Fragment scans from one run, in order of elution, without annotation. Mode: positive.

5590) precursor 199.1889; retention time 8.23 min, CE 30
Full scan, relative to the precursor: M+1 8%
74.0967;15|199.1889;999

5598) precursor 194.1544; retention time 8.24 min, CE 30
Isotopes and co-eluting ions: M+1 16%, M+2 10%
98.0601;12|104.0708;46|129.0729;20|135.0443;25|194.1542;999

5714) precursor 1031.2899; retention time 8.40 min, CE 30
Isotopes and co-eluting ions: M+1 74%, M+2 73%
81.0700;810|95.0858;883|109.1019;920|151.0758;713|151.8069;677|245.8463;631|250.0868;613|302.2551;623|304.1979;999|304.2298;775|357.9134;696|372.7895;623|575.5026;934|849.0279;702

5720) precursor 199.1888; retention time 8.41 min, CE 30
74.0965;15|100.0756;9|199.1889;999

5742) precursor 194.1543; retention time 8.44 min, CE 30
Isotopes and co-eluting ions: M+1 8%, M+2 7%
98.0601;13|104.0708;30|129.0731;11|135.0441;26|194.1541;999

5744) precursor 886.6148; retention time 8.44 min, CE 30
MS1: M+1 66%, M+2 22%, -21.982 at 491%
81.0700;9|93.0700;8|95.0856;12|259.2061;6|304.2068;6|409.1682;7|575.5035;12|613.4833;6|886.6148;999

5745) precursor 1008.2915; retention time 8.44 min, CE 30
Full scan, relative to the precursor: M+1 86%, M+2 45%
71.9520;577|219.1812;999|423.2823;591|955.8527;638

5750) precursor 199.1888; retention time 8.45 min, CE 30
74.0967;13|80.9478;8|83.0857;6|100.0757;7|199.1889;999

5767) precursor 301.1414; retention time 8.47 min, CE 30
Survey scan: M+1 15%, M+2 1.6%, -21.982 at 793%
106.0653;6|301.1422;999

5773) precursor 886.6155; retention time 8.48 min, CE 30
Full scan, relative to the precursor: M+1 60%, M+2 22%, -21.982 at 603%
282.0921;5|575.5056;8|886.6149;999

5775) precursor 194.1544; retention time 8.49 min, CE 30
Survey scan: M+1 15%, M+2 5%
98.0602;16|104.0707;22|129.0732;11|135.0443;25|194.1542;999

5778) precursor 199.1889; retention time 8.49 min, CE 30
74.0966;16|80.9480;7|199.1890;999

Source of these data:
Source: Arabidopsis thaliana
Acquired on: Thermo Q Exactive HF hybrid Orbitrap
Sample: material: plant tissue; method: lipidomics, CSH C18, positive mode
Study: Arabidopsis Nit1 knockout metabolomics
